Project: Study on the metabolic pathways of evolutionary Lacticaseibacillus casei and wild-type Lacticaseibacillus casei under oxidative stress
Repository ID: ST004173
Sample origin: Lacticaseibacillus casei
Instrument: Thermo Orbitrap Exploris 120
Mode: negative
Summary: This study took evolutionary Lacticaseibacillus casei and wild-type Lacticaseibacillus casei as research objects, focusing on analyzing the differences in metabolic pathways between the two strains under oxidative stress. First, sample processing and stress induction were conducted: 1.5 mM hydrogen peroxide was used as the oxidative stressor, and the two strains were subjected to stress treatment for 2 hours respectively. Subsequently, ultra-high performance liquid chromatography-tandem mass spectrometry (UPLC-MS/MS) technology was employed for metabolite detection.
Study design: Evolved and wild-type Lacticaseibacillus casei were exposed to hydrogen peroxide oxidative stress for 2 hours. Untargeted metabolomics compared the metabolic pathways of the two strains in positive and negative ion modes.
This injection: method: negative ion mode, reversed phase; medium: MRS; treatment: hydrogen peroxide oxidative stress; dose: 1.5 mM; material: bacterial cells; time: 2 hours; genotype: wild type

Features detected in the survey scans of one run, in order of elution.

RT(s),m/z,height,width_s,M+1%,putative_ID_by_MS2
0,89.024,1.5e7,1,-,
0,88.988,7.5e6,2,-,
3,89.024,1.5e7,1,-,
3,87.009,4.2e6,5,-,C3H3O3-
8,89.024,1.6e7,3,-,
9,88.988,6.7e6,9,-,
10,87.009,4.2e6,9,-,C3H3O3-
10,89.024,1.6e7,5,-,
14,89.024,1.7e7,5,-,
16,87.009,4.1e6,14,-,C3H3O3-
20,89.024,1.6e7,4,0,
28,89.024,1.5e7,8,-,
31,402.917,1.7e7,2,31,
31,386.939,9.5e6,2,-,
31,418.894,8.8e6,2,20,
31,516.897,5.3e6,2,48,
31,532.875,4.9e6,2,44,
31,387.940,4.3e6,2,-,
31,388.937,4.1e6,2,33,
31,272.959,5.3e7,3,27,
31,158.979,3.7e7,3,11,
31,288.937,3.5e7,3,15,
31,174.956,3.1e7,3,3,
31,303.912,1.2e7,2,-,
32,304.914,8.5e6,2,3,
32,189.932,4.1e6,3,5,
32,319.890,3.8e6,2,-,
32,259.079,9.1e6,1,16,
32,373.059,4.4e6,1,32,
33,307.151,9.7e6,3,14,C12H23N2O7-
33,226.966,8.5e6,1,15,
33,242.944,4.3e6,1,-,
33,294.954,4.9e6,2,17,
33,362.941,4.6e6,1,17,
33,375.139,4.1e6,2,15,
34,377.067,7.7e6,3,10,
34,154.062,6.1e6,4,-,
34,213.086,3.7e6,3,11,
34,452.923,1.0e7,3,7,
34,222.050,6.9e6,3,8,
34,445.054,4.7e6,3,13,
34,384.935,1.5e7,3,7,
34,520.910,5.5e6,2,12,
34,672.859,4.9e6,2,13,
34,597.003,4.1e6,3,15,
35,248.961,5.0e7,3,5,
35,316.948,3.3e7,3,6,
35,332.922,2.5e7,2,7,
35,400.909,2.0e7,2,7,
35,468.897,1.9e7,2,9,
35,180.973,1.9e7,3,4,
35,552.858,1.3e7,2,10,
35,536.884,1.3e7,2,10,
35,620.846,1.0e7,2,11,
35,604.872,8.7e6,2,13,
35,688.833,6.6e6,2,12,
35,704.807,6.6e6,2,14,
35,529.016,5.2e6,3,16,
35,772.795,5.0e6,2,20,
35,756.821,4.4e6,2,19,
35,112.986,1.4e8,3,2,
35,264.934,2.0e7,2,5,
35,484.871,1.7e7,2,7,
35,416.883,1.3e7,2,6,
35,348.896,1.1e7,2,6,
35,309.079,1.0e7,3,10,
35,636.820,7.6e6,2,11,
35,393.041,7.6e6,3,9,
35,568.832,7.5e6,2,9,
35,500.845,7.3e6,2,9,
35,461.028,6.6e6,3,13,
35,325.053,5.0e6,3,9,
35,432.857,5.0e6,2,-,
35,612.977,3.8e6,2,14,
35,477.002,3.6e6,2,14,
35,241.092,2.8e7,3,7,
35,173.104,2.6e7,4,6,C6H14N4O2 [M-H]-
35,128.960,1.6e7,2,3,
35,257.066,5.6e6,2,-,
35,280.908,4.8e6,2,-,
36,338.888,8.0e6,1,-,
36,322.914,5.6e6,1,-,
36,406.875,5.4e6,1,-,
36,354.862,4.5e6,1,-,
36,422.849,4.0e6,1,-,
36,490.837,3.7e6,1,-,
36,104.035,1.2e7,1,10,
36,172.023,9.8e6,1,-,
36,270.901,9.3e6,1,-,
36,254.927,8.9e6,1,-,
36,232.945,6.8e6,2,-,
36,199.034,5.4e6,1,-,
36,224.078,4.3e6,3,-,
36,164.957,1.8e7,1,-,
36,293.063,4.4e6,1,-,
36,180.931,3.9e6,1,-,
36,300.890,3.9e6,1,-,
36,96.970,1.7e8,1,-,
36,284.099,5.1e7,1,-,
36,104.035,4.3e7,1,3,
36,298.115,3.9e7,1,11,
36,118.051,2.8e7,1,-,
36,131.046,2.1e7,1,5,
36,78.959,1.9e7,1,-,
36,311.110,1.5e7,1,-,
36,251.989,8.9e6,1,-,
36,284.916,8.8e6,1,-,
36,232.903,7.5e6,1,-,
36,119.035,7.1e6,1,-,
36,352.861,6.2e6,1,-,
36,223.994,5.7e6,1,-,
36,271.081,4.2e6,1,-,
36,391.040,4.0e6,1,-,
36,251.005,3.9e6,1,-,
37,132.030,1.5e8,1,4,C4H7NO4 [M-H]-
37,216.929,2.9e7,1,-,
37,396.992,1.6e7,1,-,
37,336.887,1.1e7,1,-,
37,434.864,1.1e7,1,-,
37,198.918,1.0e7,1,-,
37,214.049,7.0e6,2,-,
37,532.842,6.5e6,1,-,
37,266.005,6.4e6,1,-,
37,88.040,5.8e6,2,-,
37,189.052,5.5e6,2,-,
37,266.088,5.2e6,1,-,
37,450.838,5.1e6,1,-,
37,554.824,5.0e6,1,-,
37,302.101,4.7e6,1,-,
37,219.062,4.5e6,1,-,
37,412.966,4.4e6,1,-,
37,548.816,3.8e6,1,-,
37,250.093,3.6e6,2,-,
37,229.023,3.5e6,1,-,
37,314.906,3.5e7,2,-,
37,412.883,2.0e7,4,-,
37,230.007,9.1e6,1,-,
37,330.879,8.2e6,2,-,
37,326.110,7.4e6,2,13,
37,428.856,5.5e6,4,-,
37,334.055,5.5e6,1,-,
37,364.065,5.1e6,2,-,
37,467.035,5.0e6,1,-,
37,510.860,3.8e6,4,-,
37,146.046,1.4e8,1,5,C5H9NO4 [M-H]-
37,244.023,3.9e7,2,7,C5H11NO8P-
37,348.070,1.6e7,2,12,
37,354.073,1.0e7,2,-,
37,245.043,6.8e6,5,-,
37,294.083,6.1e6,2,-,
37,452.050,6.0e6,2,-,
37,550.027,4.3e6,2,-,
38,78.959,4.8e7,1,-,
38,536.079,1.2e7,3,-,
38,763.192,1.1e7,3,29,
38,167.997,1.0e7,4,-,
38,113.024,9.4e6,2,-,C5H5O3-
38,376.102,5.5e6,3,12,
38,457.097,4.5e6,2,-,
38,344.102,4.1e6,2,-,
38,262.016,4.0e6,2,-,
38,277.033,7.7e8,3,7,
38,96.970,4.7e8,4,0,
38,215.033,4.6e8,4,7,C5H12O7P-
38,438.102,3.8e7,2,14,
38,259.022,1.4e7,3,8,
38,362.086,5.0e6,2,-,
38,179.056,9.8e7,9,7,
38,225.062,5.0e7,6,10,
38,89.024,3.6e7,8,-,
38,119.035,1.4e7,4,-,
38,161.046,1.2e7,20,-,
38,223.046,9.4e6,3,-,
38,275.018,9.0e6,4,-,
38,71.014,8.8e6,5,-,
38,101.024,8.2e6,4,-,
38,143.035,7.1e6,6,-,
38,378.080,6.1e6,2,-,
38,280.104,4.0e6,2,-,
38,424.069,3.7e6,2,-,
38,333.059,3.5e6,3,-,
38,195.051,2.9e8,2,7,
38,209.030,2.3e7,3,9,Mucic acid; C6H10O8 [M-H]-
38,601.139,2.0e7,3,24,
38,406.076,1.6e7,2,13,C11H21NO13P-
38,308.099,1.4e7,3,10,
38,354.061,8.8e6,5,-,
38,507.979,7.0e6,2,-,
38,375.010,5.4e6,3,-,
38,330.050,4.3e6,5,-,
38,861.169,3.7e6,3,25,
39,194.947,3.5e8,4,0,
39,176.936,1.8e8,3,-,
39,165.041,1.2e8,3,7,C5H9O6-
39,292.924,7.0e7,4,-,
39,203.067,1.6e7,2,-,
39,293.028,1.4e7,3,9,
39,263.017,1.4e7,2,8,C5H12O10P-
39,699.116,9.0e6,2,26,
39,390.900,8.8e6,3,-,
39,356.999,5.8e6,4,-,
39,158.925,5.1e6,3,-,
39,152.996,4.1e6,3,-,
39,383.100,1.2e7,2,18,
39,399.095,8.8e6,2,15,
39,382.104,3.6e6,3,-,
39,353.089,1.5e7,3,13,
39,339.074,8.0e6,2,13,
39,420.021,4.6e6,2,-,
40,439.086,1.1e8,2,13,
40,537.063,4.9e7,2,15,
40,369.084,1.0e7,2,19,
40,635.040,8.9e6,2,9,
40,278.011,8.6e6,2,-,C5H13NO8PS-
40,402.011,5.3e6,2,-,
40,195.992,5.2e6,3,-,
40,352.093,4.0e6,2,-,
40,180.034,3.8e6,2,-,
40,94.981,3.6e6,3,-,
40,377.086,3.0e7,3,11,
40,135.030,1.8e7,3,6,
40,387.115,7.3e6,3,18,
40,657.022,4.5e6,2,-,
40,304.034,4.3e6,2,-,
40,559.045,4.1e6,2,-,
40,132.946,1.6e7,3,-,
40,134.943,4.9e6,3,-,
40,87.009,4.9e6,6,-,
40,210.008,4.5e6,2,-,
41,149.009,9.8e6,2,6,Tartaric acid; C4H6O6 [M-H]-
41,197.808,4.6e6,2,-,
41,195.811,3.5e6,2,-,
41,105.019,2.5e7,2,3,
41,149.046,1.3e7,2,6,
41,101.024,7.4e6,3,-,
41,88.988,6.5e6,1,-,
41,421.006,5.4e6,2,-,
41,216.919,4.3e6,2,-,
41,372.083,3.7e6,1,-,
41,323.029,1.5e7,2,12,
41,274.105,1.2e7,2,10,C10H16N3O6-
41,444.034,5.1e6,1,-,
41,420.023,5.0e6,1,-,
41,181.018,4.0e6,2,-,
42,207.015,1.7e7,3,7,
42,322.045,1.6e7,2,11,
42,346.056,1.4e7,2,11,C10H13N5O7P-
42,216.099,5.0e6,2,10,C8H14N3O4-
42,260.089,4.5e6,2,10,C9H14N3O6-
42,231.099,3.8e6,2,-,C9H15N2O5-
43,193.036,3.2e7,2,6,C6H9O7-
43,278.125,1.1e7,2,11,C11H20NO7-
43,362.051,7.4e6,2,10,
43,75.009,7.1e6,4,-,
43,215.068,5.2e6,2,9,C8H11N2O5-
43,242.078,4.7e6,2,12,
43,376.103,4.3e6,2,12,
43,572.233,3.9e6,2,-,
43,133.014,3.6e7,2,5,Malic acid; C4H6O5 [M-H]-
43,119.035,8.5e6,5,6,
43,185.057,4.6e6,3,10,C7H9N2O4-
44,98.956,4.6e6,2,-,
44,112.986,3.7e6,3,-,
44,96.960,1.3e8,1,-,
44,101.024,6.9e6,10,-,
44,87.009,5.6e6,4,-,
45,113.024,7.2e6,8,-,C5H5O3-
45,103.004,3.5e6,3,-,
45,111.009,1.0e7,3,-,C5H3O3-
45,78.959,9.9e6,2,-,
45,277.033,3.6e7,4,7,
46,216.919,1.3e7,3,-,
46,194.937,1.2e7,4,-,
46,277.024,9.7e6,4,7,
46,164.948,3.6e6,5,-,
46,96.970,8.6e7,3,0,
46,216.910,2.2e7,4,-,
46,119.035,7.5e6,1,-,
46,439.075,4.6e6,4,15,
47,232.884,6.3e6,5,-,
47,96.960,2.9e8,3,0,
47,96.970,5.7e7,3,-,
47,194.928,2.3e7,4,-,
48,191.020,5.1e8,6,7,
48,111.009,2.9e7,6,-,C5H3O3-
48,173.009,7.1e6,7,9,C6H5O6-
48,119.035,6.5e6,6,-,
48,288.987,2.3e7,4,8,C6H9O11S-
48,310.969,1.2e7,6,8,
48,240.019,7.7e6,6,7,C6H10NO7S-
48,75.009,4.7e6,4,-,
49,71.014,3.7e6,4,-,
50,323.029,2.3e7,3,9,
50,420.995,5.4e6,3,13,
50,515.056,5.0e6,3,21,
50,98.956,7.7e6,4,-,
50,89.024,5.6e7,6,-,
50,87.009,5.8e6,3,-,
52,133.014,5.6e6,2,-,Malic acid; C4H6O5 [M-H]-
52,89.024,3.1e8,1,4,
52,269.088,3.0e7,3,10,C9H17O9-
52,87.009,6.3e6,5,-,
52,208.974,5.0e6,3,-,
52,78.959,4.3e6,3,-,
52,201.038,4.2e6,3,7,
53,75.009,5.2e6,2,-,
54,128.035,1.3e7,4,7,C5H6NO3-
55,88.988,3.7e6,5,-,
56,103.004,9.7e6,2,3,
56,322.045,2.0e7,1,10,
56,242.078,4.0e6,1,-,
57,346.056,2.9e7,2,11,
57,89.024,5.3e8,1,-,
57,362.051,3.0e7,3,13,
57,305.018,1.9e7,2,9,
57,323.029,4.6e7,2,9,
57,444.023,5.1e6,2,-,
57,460.017,4.4e6,2,-,
57,420.997,4.2e6,1,-,
57,709.114,3.7e6,2,28,
57,191.020,3.1e9,2,7,
57,515.056,1.0e8,2,16,
57,554.078,6.1e7,2,20,
57,538.083,5.6e7,2,20,
57,497.045,1.8e7,2,18,
57,129.019,1.2e7,2,-,
57,189.004,6.2e6,2,-,C6H5O7-
57,670.092,6.2e6,2,19,
57,686.087,5.8e6,2,-,
57,85.030,4.5e6,2,-,C4H5O2-
57,629.054,4.4e6,2,-,
57,652.082,4.0e6,2,-,
57,647.064,3.9e6,1,-,
57,147.030,3.6e6,2,-,C5H7O5-
58,89.024,1.2e9,2,3,
58,111.009,1.8e8,2,5,C5H3O3-
58,173.009,4.3e7,2,6,C6H5O6-
58,87.009,1.5e7,2,-,C3H3O3-
58,130.999,4.0e6,2,-,C4H3O5-
58,288.987,9.9e6,3,-,C6H9O11S-
59,405.029,1.6e7,2,13,
59,435.958,6.8e6,3,35,
59,421.003,5.1e6,1,-,
59,536.068,5.2e6,2,17,
60,90.028,1.2e7,7,-,
60,96.960,3.2e7,2,-,
60,151.026,5.8e6,2,-,
60,342.044,5.1e6,2,-,
60,128.035,4.4e8,3,5,C5H6NO3-
60,308.099,2.6e7,3,13,
60,133.051,1.8e7,1,-,
60,226.012,7.8e6,3,5,C5H9NO7P-
61,257.078,2.3e7,2,12,C10H13N2O6-
61,279.060,9.1e6,2,9,C10H12N2NaO6-
61,473.083,5.1e6,3,18,
61,89.024,2.6e8,5,-,
61,133.051,4.4e7,2,5,
62,372.105,4.5e7,2,16,
62,377.120,3.7e6,2,18,
62,341.040,3.7e6,2,-,
62,341.029,3.6e6,2,12,
62,243.062,3.5e7,2,10,
62,289.068,1.3e7,2,13,
62,279.039,7.4e6,2,12,
62,116.035,6.3e6,3,5,C4H6NO3-
62,588.110,6.1e6,2,21,
63,344.040,5.2e7,3,12,
63,333.094,8.9e6,2,17,C12H17N2O9-
63,342.119,8.0e6,4,19,C15H20NO8-
63,177.041,6.4e6,6,-,
63,321.049,9.2e6,3,10,Thymidine 5'-monophosphate; C10H15N2O8P [M-H]-
64,269.088,6.7e6,6,14,C9H17O9-
64,346.056,1.5e7,2,10,C10H13N5O7P-
64,188.057,7.6e6,3,8,N-acetyl-dl-glutamic acid; C7H11NO5 [M-H]-
64,112.986,3.5e6,4,-,
64,244.130,4.6e6,2,11,
65,428.179,5.6e6,2,21,C17H26N5O8-
65,231.099,4.1e6,2,8,
65,360.071,4.0e6,2,-,C11H15N5O7P-
65,302.136,3.8e6,2,-,C12H20N3O6-
65,180.067,3.4e7,2,10,
65,572.233,8.6e6,2,24,C22H34N7O11-
65,540.172,7.1e6,2,24,C18H31N5O12P-
65,245.114,4.0e6,2,10,C10H17N2O5-
65,383.123,3.9e6,2,20,
65,229.083,1.3e7,2,11,
65,129.019,4.9e6,5,-,
66,199.073,1.1e7,2,9,
66,687.259,5.2e6,3,36,
66,173.009,1.4e7,5,9,
66,313.152,5.8e6,2,12,C13H21N4O5-
66,257.078,3.2e7,2,11,C10H13N2O6-
66,314.100,3.8e6,3,15,C12H16N3O7-
67,219.078,4.8e6,2,14,C11H11N2O3-
67,362.051,1.5e7,3,11,
67,488.200,7.6e6,2,23,C19H30N5O10-
67,575.232,7.4e6,2,22,C22H35N6O12-
68,89.024,1.6e8,4,-,
68,292.140,3.8e7,2,13,
68,241.083,2.3e7,2,12,C10H13N2O5-
